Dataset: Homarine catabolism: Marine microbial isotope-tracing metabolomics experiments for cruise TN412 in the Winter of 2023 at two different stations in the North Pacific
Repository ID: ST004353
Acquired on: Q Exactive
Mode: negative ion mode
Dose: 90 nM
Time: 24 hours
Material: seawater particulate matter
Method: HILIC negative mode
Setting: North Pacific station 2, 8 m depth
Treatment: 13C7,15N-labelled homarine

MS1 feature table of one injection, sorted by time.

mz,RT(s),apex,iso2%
171.138,34,6.0e4,-
87.008,34,5.2e4,-
167.057,35,7.1e4,-
352.862,35,5.0e4,-
90.009,36,1.8e5,-
158.047,36,6.8e4,-
152.046,36,6.6e4,-
202.073,36,6.2e4,-
185.082,36,6.2e4,-
85.998,36,5.4e4,-
187.062,36,5.2e4,-
300.980,37,1.1e5,-
71.013,37,5.6e4,-
104.024,39,7.5e4,-
135.055,39,7.4e4,-
184.062,39,5.5e4,-
96.976,39,5.3e4,-
101.988,39,5.1e4,-
213.074,40,1.7e5,-
225.089,40,4.2e4,-
216.089,41,8.4e4,-
127.050,41,7.6e4,-
211.912,41,6.8e4,-
183.067,41,6.6e4,-
215.009,41,6.5e4,-
98.035,41,6.4e4,-
767.415,41,6.0e4,-
212.236,41,5.8e4,-
123.067,41,5.7e4,-
133.059,41,4.8e4,-
95.060,41,3.8e4,-
123.992,41,3.5e4,-
61.998,43,1.2e5,-
115.050,44,3.8e4,-
168.050,46,5.3e4,-
112.998,46,4.3e4,-
114.935,47,5.5e4,-
601.806,47,5.3e4,-
683.440,48,9.2e4,-
109.051,48,4.0e4,-
135.030,49,5.5e4,-
188.094,49,4.1e4,-
188.057,49,4.0e4,-
112.039,49,3.9e4,-
116.933,49,3.3e4,-
613.298,50,6.3e4,-
160.062,51,6.4e4,-
158.047,51,6.2e4,-
94.038,51,4.6e4,-
72.008,53,6.1e4,-
211.912,53,5.0e4,-
802.740,53,4.5e4,-
300.980,54,1.3e5,-
61.004,54,6.5e4,-
76.003,54,5.6e4,-
61.017,54,2.9e5,-
148.112,54,4.3e4,-
214.082,55,1.2e5,-
61.027,55,8.2e4,-
212.133,55,4.2e4,-
71.013,59,5.6e4,-
613.800,62,5.0e4,-
124.971,63,4.0e4,-
238.128,63,4.0e4,-
227.043,63,3.8e4,-
171.067,64,3.3e5,-
90.009,64,2.5e5,-
189.078,64,1.4e5,-
183.067,64,8.3e4,-
200.094,64,7.6e4,-
188.094,64,6.9e4,-
156.056,64,6.6e4,-
115.029,64,5.0e4,-
250.036,64,4.3e4,-
212.017,64,4.0e4,-
146.024,64,3.9e4,-
112.039,64,3.5e4,-
213.074,65,1.6e5,-
325.185,65,3.8e4,-
124.039,65,3.6e4,-
157.011,65,3.9e4,-
85.040,67,3.7e4,-
110.043,68,5.9e4,-
82.953,68,3.7e4,-
84.019,70,8.3e4,-
79.029,70,6.9e4,-
117.020,70,6.7e4,-
210.078,70,5.5e4,-
76.003,70,5.2e4,-
138.030,70,4.6e4,-
72.992,70,4.5e4,-
473.283,71,5.5e4,-
61.037,71,5.2e4,-
128.034,71,3.8e4,-
133.040,72,1.0e5,-
142.040,72,5.3e4,-
61.005,72,4.7e4,-
124.051,73,3.2e5,-
122.035,73,2.7e5,-
146.071,73,1.6e5,-
172.062,73,1.5e5,-
148.062,73,9.5e4,-
96.008,73,8.6e4,-
152.046,73,8.3e4,-
151.062,73,7.9e4,-
122.071,73,7.5e4,-
110.024,73,7.5e4,-
140.046,73,6.8e4,-
84.027,73,6.6e4,-
139.062,73,6.5e4,-
114.935,73,6.1e4,-
94.040,73,6.0e4,-
188.057,73,5.8e4,-
123.019,73,5.8e4,-
201.078,73,5.4e4,-
135.030,73,5.2e4,-
137.046,73,4.8e4,-
115.029,73,4.4e4,-
155.035,73,4.2e4,-
147.030,73,4.2e4,-
479.070,75,3.4e4,-
61.027,76,6.7e4,-
228.089,76,5.3e4,-
453.850,77,5.5e4,-
212.132,77,4.6e4,-
298.943,78,3.2e5,-
426.968,78,9.6e4,-
78.918,78,3.6e4,-
134.894,79,3.7e4,-
180.925,80,5.8e4,-
112.998,80,4.2e4,-
315.064,81,8.2e4,-
95.975,81,4.7e4,-
237.089,81,4.3e4,-
149.082,81,3.4e4,-
351.045,82,1.8e5,-
273.186,82,1.8e5,-
301.048,82,1.7e5,-
365.060,82,6.5e4,-
114.935,82,5.9e4,-
71.013,82,4.0e4,-
115.039,82,4.0e4,-
201.078,82,3.8e4,-
287.033,83,8.6e4,-
89.023,83,6.3e4,-
80.916,83,6.0e4,-
165.041,83,3.9e4,-
249.186,84,6.6e4,-
269.213,84,6.4e4,-
275.202,84,6.3e4,-
227.202,85,2.1e5,-
359.223,85,8.2e4,-
239.129,85,5.9e4,-
164.046,85,4.3e4,-
738.759,85,3.8e4,-
291.197,86,1.2e5,-
251.202,86,9.9e4,-
317.213,86,6.4e4,-
236.105,86,5.1e4,-
221.154,86,7.8e4,-
124.971,86,4.5e4,-
225.186,87,2.4e5,-
237.035,87,2.1e5,-
289.181,87,1.9e5,-
309.171,87,1.7e5,-
213.186,87,6.0e4,-
311.169,87,6.0e4,-
387.170,87,5.5e4,-
267.197,87,4.2e4,-
227.030,87,3.8e4,-
65.997,88,3.0e5,-
99.019,88,1.9e5,-
93.008,88,1.9e5,-
214.082,88,1.4e5,-
140.046,88,6.3e4,-
197.154,88,3.5e4,-
61.005,89,4.8e4,-
215.165,89,4.3e4,-
336.328,90,1.1e5,-
185.154,90,9.0e4,-
333.207,90,8.7e4,-
223.170,90,8.1e4,-
139.050,90,7.0e4,-
139.017,90,3.9e4,-
329.128,91,7.6e4,-
248.080,91,5.5e4,-
203.013,91,5.4e4,-
76.987,92,1.9e5,-
323.223,92,7.6e4,-
124.000,92,7.3e4,-
263.166,92,4.7e4,-
123.970,92,3.6e4,-
163.963,92,3.6e4,-
402.872,92,3.6e4,-
162.982,93,2.0e5,-
118.991,93,1.4e5,-
377.234,94,7.3e4,-
150.030,94,5.3e4,-
238.128,94,4.4e4,-
225.113,95,7.7e4,-
